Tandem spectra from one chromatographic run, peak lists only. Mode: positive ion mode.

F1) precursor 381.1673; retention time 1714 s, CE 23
m/z;int
381.167;100
321.160;5
273.283;5
255.733;6
161.096;5

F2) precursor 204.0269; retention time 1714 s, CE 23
m/z;int
204.027;100
87.982;11
70.041;12
63.051;14

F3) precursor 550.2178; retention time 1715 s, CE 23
m/z;int
226.017;85
216.505;89
171.700;83
126.528;96
114.394;100
103.624;99
100.687;86
94.034;69
79.598;80

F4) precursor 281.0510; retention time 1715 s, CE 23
m/z;int
281.052;100
228.970;30
212.016;28
202.089;64
202.066;60
135.019;28
88.979;35
79.035;37

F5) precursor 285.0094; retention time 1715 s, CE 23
m/z;int
207.082;86
140.829;100
74.010;100

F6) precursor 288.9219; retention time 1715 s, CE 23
m/z;int
220.935;78
215.928;84
188.211;80
51.068;100

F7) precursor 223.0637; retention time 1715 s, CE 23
m/z;int
223.064;100
194.796;20
180.102;21
153.086;19
103.893;21
90.100;18
82.923;21

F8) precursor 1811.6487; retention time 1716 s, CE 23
m/z;int
1360.105;77
1140.432;100
974.278;81
370.358;75
249.369;69
228.961;69
216.474;75
211.312;68

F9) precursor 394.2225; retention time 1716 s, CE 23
m/z;int
297.044;84
228.964;85
174.935;71
133.931;72
116.107;100
76.893;81

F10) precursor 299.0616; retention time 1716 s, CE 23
m/z;int
299.065;53
241.905;53
202.089;100
202.066;93
140.919;50
129.909;45
77.980;57
58.030;51

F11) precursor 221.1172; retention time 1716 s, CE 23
m/z;int
221.117;100
155.638;7
135.686;7
90.977;19
60.312;6

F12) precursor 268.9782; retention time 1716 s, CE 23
m/z;int
166.718;89
111.663;100
88.013;91
69.453;94
68.619;87
61.764;87
59.660;91
57.706;96
55.473;89
53.301;100

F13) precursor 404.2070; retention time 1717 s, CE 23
m/z;int
299.952;100
270.952;94
144.052;73
84.095;89

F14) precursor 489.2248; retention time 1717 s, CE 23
m/z;int
489.225;100
323.485;8
316.413;8
174.719;7
171.758;7
153.563;7
123.969;7
83.748;7
70.734;8
69.816;9

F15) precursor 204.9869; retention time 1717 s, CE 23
m/z;int
204.987;100
162.182;11
88.978;24
50.019;11

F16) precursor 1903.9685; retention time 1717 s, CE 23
m/z;int
1203.391;81
485.970;77
454.770;79
392.429;100
266.583;82
253.610;72
206.762;78
193.716;74

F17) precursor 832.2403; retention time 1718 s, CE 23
m/z;int
429.087;19
415.037;15
359.030;13
355.069;100
299.062;26
281.051;13
239.095;18
228.969;12
202.089;19
107.967;13

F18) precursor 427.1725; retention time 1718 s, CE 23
m/z;int
427.172;100
289.917;20
247.917;18
236.257;19
228.971;85
210.218;21
202.089;39

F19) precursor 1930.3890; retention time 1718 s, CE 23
m/z;int
1683.400;38
1066.344;51
736.481;38
536.988;42
502.828;32
436.744;34
269.062;38
234.771;34
228.963;100
152.008;37

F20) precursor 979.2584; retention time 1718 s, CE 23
m/z;int
785.542;60
624.472;57
452.771;55
310.990;51
107.967;100

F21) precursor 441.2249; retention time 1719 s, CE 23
m/z;int
441.225;100
235.811;4
202.089;7
82.992;4
55.925;3

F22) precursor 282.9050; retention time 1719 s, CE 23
m/z;int
251.961;82
223.813;84
179.162;80
178.113;100
96.911;88
88.978;95
85.065;87

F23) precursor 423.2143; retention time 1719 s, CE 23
m/z;int
423.213;100
379.988;12
366.974;14
239.029;16
228.966;60
202.089;24
162.094;11

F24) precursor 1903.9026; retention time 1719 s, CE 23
m/z;int
1694.824;97
1071.453;89
631.706;99
517.967;100
380.916;97
193.417;89
160.132;86
154.049;79

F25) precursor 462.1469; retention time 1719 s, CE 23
m/z;int
341.739;100
134.968;91
96.874;90
75.970;91
67.885;90
53.038;94

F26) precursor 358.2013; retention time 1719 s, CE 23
m/z;int
274.043;62
267.285;57
228.964;100
227.880;58
82.102;53
56.890;51

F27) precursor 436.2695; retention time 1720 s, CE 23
m/z;int
273.146;88
228.967;100
147.897;90
110.086;78
85.980;81
66.979;84
66.083;92
62.923;95

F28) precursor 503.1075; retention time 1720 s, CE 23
m/z;int
434.964;19
426.789;21
415.037;62
321.670;21
299.062;45
288.782;18
281.051;21
202.078;100
167.055;30
149.045;26

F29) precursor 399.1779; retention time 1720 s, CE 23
m/z;int
399.178;100
203.081;3
202.078;14
88.978;2
75.942;2

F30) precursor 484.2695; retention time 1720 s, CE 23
m/z;int
484.276;37
383.722;18
205.054;18
202.078;100
130.968;17
107.925;18
88.978;17
66.910;18
58.083;16

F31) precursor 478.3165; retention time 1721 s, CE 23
m/z;int
451.348;22
202.078;100
150.880;22
111.077;23
99.957;20
88.104;20

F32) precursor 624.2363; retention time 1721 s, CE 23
m/z;int
401.347;17
392.192;20
259.721;18
203.083;21
202.078;100
149.922;16
131.951;18
124.919;19

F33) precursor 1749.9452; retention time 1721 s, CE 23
m/z;int
864.936;18
634.144;19
504.712;18
296.253;18
287.304;15
276.908;15
228.972;45
228.957;26
202.078;100
175.709;20

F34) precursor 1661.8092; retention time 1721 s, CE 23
m/z;int
1111.051;25
985.363;24
518.686;26
482.225;23
312.380;25
307.444;23
204.855;22
202.077;100
201.851;21
156.443;21

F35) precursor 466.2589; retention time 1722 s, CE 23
m/z;int
457.259;24
273.196;25
206.848;28
202.078;100

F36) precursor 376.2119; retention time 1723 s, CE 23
m/z;int
209.499;98
183.197;100
169.449;100
138.449;78
130.207;87
115.475;81
112.574;81
77.672;85
66.438;80

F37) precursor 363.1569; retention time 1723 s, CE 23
m/z;int
363.157;100
351.833;17
291.092;16
228.970;32
164.899;16
138.961;15
60.006;16

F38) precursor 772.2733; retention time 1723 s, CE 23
m/z;int
714.062;53
642.931;76
552.865;78
492.381;61
429.065;67
379.177;66
379.015;88
299.308;62
202.089;100
188.102;58

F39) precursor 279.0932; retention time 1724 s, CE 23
m/z;int
279.093;100
228.964;5
95.942;4

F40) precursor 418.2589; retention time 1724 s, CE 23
m/z;int
250.970;100
163.918;99
128.491;78
123.582;78
115.217;86
79.301;77
73.423;76
56.023;90
55.819;90
51.732;80

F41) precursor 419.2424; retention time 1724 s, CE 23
m/z;int
363.023;83
361.922;100
348.205;79
295.916;88
115.084;81
99.899;82
84.911;81
57.015;72

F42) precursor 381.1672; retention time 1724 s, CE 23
m/z;int
381.167;100
234.331;7
202.089;10
199.283;6
74.258;6

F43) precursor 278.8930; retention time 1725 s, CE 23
m/z;int
228.961;100
202.089;40
179.052;23
135.881;24
131.135;27

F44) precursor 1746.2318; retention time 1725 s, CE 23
m/z;int
1352.047;57
1185.349;60
853.609;64
846.414;64
620.391;54
230.335;56
228.960;57
202.089;100

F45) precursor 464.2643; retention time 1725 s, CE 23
m/z;int
447.215;52
348.743;62
335.304;58
203.850;59
202.089;100
153.082;60
120.017;55

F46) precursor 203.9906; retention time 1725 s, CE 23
m/z;int
203.990;100
202.089;16
178.977;11
88.978;16

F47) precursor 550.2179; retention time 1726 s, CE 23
m/z;int
383.172;55
202.089;100
128.922;53
121.919;61

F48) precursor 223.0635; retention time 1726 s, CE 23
m/z;int
223.064;100
195.103;19
195.089;21
166.891;20
72.038;22

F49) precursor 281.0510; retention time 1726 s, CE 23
m/z;int
281.052;100
169.689;70
94.750;62
94.564;83
78.460;63
60.864;69
54.513;64

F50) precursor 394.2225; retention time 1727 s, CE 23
m/z;int
292.938;100
162.018;80
59.091;90

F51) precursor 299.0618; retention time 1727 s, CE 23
m/z;int
299.064;100
225.128;92
149.977;90
96.108;76
65.019;88
53.941;71

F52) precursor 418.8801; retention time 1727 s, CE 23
m/z;int
297.093;58
202.089;100
202.066;92
115.896;57
54.008;50

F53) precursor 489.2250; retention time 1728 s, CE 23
m/z;int
489.225;100
322.276;6
184.821;7
104.969;6
92.866;6
81.086;6

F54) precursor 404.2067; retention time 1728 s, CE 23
m/z;int
368.071;47
301.163;64
239.284;48
202.066;100
151.840;47
106.118;50

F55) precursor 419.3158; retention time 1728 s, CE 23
m/z;int
304.750;61
299.147;53
295.022;51
202.066;100

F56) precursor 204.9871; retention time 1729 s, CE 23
m/z;int
204.987;100
98.132;11
88.978;20

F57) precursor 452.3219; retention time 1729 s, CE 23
m/z;int
426.403;95
419.842;79
302.693;91
268.037;85
255.210;83
228.961;100
202.806;85
185.240;85
61.901;81

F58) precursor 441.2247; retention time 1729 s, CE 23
m/z;int
441.224;100
396.445;3
300.063;4
202.089;7
202.066;7
163.112;4
111.976;4
100.933;4
73.019;4
56.028;3

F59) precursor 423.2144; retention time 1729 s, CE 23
m/z;int
423.214;100
340.224;8
236.872;8
146.986;7
74.901;10
67.082;8

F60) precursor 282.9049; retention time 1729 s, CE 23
m/z;int
147.931;100
100.074;79
95.091;93

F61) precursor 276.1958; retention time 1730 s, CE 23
m/z;int
107.915;100
97.637;80
84.388;82
79.522;95
70.518;90
66.772;82
57.158;80
50.353;96

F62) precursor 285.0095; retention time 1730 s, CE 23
m/z;int
132.905;100
67.985;93
55.004;90

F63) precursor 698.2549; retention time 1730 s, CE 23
m/z;int
267.802;75
228.968;100
228.833;75
138.671;78
133.394;65
101.455;73
99.535;78
97.615;68
92.637;71
80.153;75

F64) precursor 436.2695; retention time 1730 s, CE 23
m/z;int
347.551;90
289.112;87
250.607;93
160.791;97
124.529;81
81.773;78
70.444;85
63.788;100
50.697;86

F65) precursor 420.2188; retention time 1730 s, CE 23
m/z;int
322.209;45
269.724;45
202.089;100
173.183;50
162.808;46
106.910;50
73.026;47
70.885;47

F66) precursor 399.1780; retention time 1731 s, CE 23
m/z;int
399.178;100
210.942;3
81.009;3
55.966;2
54.915;3

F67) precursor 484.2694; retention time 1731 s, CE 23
m/z;int
334.239;100
330.217;76
300.328;74
165.142;79
152.981;86
145.894;85
79.059;77
62.046;75

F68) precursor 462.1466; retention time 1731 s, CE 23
m/z;int
327.123;100
305.154;97
129.844;89
126.075;91
91.099;89
68.928;96
62.941;85

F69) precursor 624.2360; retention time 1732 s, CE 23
m/z;int
342.761;59
324.991;51
202.089;100
195.901;51
106.882;49
82.883;52

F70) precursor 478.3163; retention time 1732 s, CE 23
m/z;int
447.084;50
288.342;47
202.089;100
178.188;45
110.074;47
103.969;52

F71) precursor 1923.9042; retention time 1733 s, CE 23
m/z;int
1776.934;80
1096.239;77
926.110;75
444.846;86
393.828;69
313.253;79
303.702;74
292.279;71
228.969;100
171.853;69

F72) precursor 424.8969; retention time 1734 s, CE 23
m/z;int
347.842;47
202.089;100
101.079;44
68.067;46
51.945;45

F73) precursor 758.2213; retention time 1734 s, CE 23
m/z;int
503.108;41
429.088;43
415.036;36
359.028;25
355.070;42
299.062;100
281.051;27
239.096;19
221.085;14
149.045;11

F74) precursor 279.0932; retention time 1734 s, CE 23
m/z;int
279.093;100
262.376;4
127.944;5
103.675;4
95.926;5
75.579;4
58.872;4
58.168;5
53.713;4
50.225;4

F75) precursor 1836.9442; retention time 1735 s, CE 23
m/z;int
1353.206;100
998.149;98
577.707;82
439.884;87
213.288;94
197.924;91
191.519;85
163.106;85

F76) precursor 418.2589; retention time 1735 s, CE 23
m/z;int
202.767;89
175.937;87
94.060;94
90.877;100
71.103;83
71.099;86

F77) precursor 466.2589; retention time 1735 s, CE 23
m/z;int
399.943;55
305.952;44
216.131;47
209.078;47
202.089;100
159.162;53

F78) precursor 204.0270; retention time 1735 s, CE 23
m/z;int
204.027;100
202.078;66

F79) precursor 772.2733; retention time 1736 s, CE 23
m/z;int
369.120;19
342.192;18
299.079;17
273.074;17
228.963;29
202.078;100
107.967;20
103.129;18
88.978;26

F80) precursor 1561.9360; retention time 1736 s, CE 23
m/z;int
1384.648;20
585.464;19
437.960;20
268.439;18
265.150;19
257.710;22
228.966;91
202.078;100
192.510;18
179.724;18

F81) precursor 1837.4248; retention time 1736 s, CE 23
m/z;int
1056.825;20
687.132;24
489.157;21
234.192;19
202.078;100

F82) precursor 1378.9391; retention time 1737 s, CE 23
m/z;int
1326.975;35
841.230;42
471.489;29
470.354;31
320.057;27
286.942;34
228.973;72
228.958;61
202.078;100

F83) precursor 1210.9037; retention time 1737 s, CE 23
m/z;int
978.357;23
265.326;21
202.078;100
192.184;26
137.957;24

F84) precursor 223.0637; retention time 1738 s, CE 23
m/z;int
223.064;100
214.821;17
202.078;88
199.246;19
181.189;21
64.987;16

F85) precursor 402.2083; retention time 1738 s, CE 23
m/z;int
334.785;17
212.213;16
202.078;100
184.841;15
162.027;15
97.886;14
80.097;17

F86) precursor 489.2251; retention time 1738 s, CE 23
m/z;int
489.225;100
451.545;6
389.172;8
228.965;7
201.050;6
168.220;6

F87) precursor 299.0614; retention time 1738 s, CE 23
m/z;int
276.785;62
230.202;58
225.127;100
162.881;57
137.110;61
96.868;59
94.989;70

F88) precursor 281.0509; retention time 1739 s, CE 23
m/z;int
281.051;100
111.087;33
71.071;33
59.914;39

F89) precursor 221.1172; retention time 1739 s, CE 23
m/z;int
221.117;100
149.035;5
90.977;26
85.029;6
74.940;5
52.079;5

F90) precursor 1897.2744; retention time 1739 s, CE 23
m/z;int
1597.373;91
1355.613;100
484.323;78
440.955;83
411.936;93

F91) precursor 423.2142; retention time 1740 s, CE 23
m/z;int
423.214;100
331.918;7
297.179;7
87.025;7
61.091;7
50.078;7

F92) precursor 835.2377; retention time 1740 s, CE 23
m/z;int
764.950;75
649.010;73
356.070;100
301.001;73
228.969;95
213.832;73

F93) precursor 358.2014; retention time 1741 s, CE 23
m/z;int
228.969;100
184.075;59
148.877;54
88.978;67

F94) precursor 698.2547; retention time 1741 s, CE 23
m/z;int
679.415;77
624.479;86
470.001;70
369.156;65
295.104;100
184.058;64
180.218;66
119.061;80

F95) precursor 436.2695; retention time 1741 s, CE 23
m/z;int
400.402;54
342.651;51
233.005;57
228.966;74
144.941;55
142.086;59
128.923;48
88.978;100

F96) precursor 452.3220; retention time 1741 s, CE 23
m/z;int
401.965;81
362.435;78
285.899;73
246.957;79
228.971;100
99.932;80
61.890;87
56.895;77

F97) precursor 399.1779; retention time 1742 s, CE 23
m/z;int
399.178;100
256.838;2
207.800;2
118.964;2
91.937;2

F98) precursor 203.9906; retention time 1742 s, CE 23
m/z;int
203.991;100
151.008;16
135.084;18

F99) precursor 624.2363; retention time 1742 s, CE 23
m/z;int
586.312;74
505.724;68
263.965;100
248.024;71
223.259;70
184.102;79
126.997;70
100.096;81
70.903;65

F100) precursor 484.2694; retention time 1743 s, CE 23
m/z;int
484.275;100
265.342;50
205.313;46
186.483;45
129.241;47
119.272;57
79.379;48
77.078;45
70.379;49

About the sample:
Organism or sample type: Homo sapiens
Instrument: Thermo Orbitrap Exploris 240
Study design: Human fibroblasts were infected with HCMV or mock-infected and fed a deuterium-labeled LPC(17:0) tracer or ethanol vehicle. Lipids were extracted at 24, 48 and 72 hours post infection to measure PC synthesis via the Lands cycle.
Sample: material: cultured fibroblast cells; time: 48 hours post infection; treatment: mock infection; strain: HFF-hTERT fibroblasts; infection status: Uninfected
Title: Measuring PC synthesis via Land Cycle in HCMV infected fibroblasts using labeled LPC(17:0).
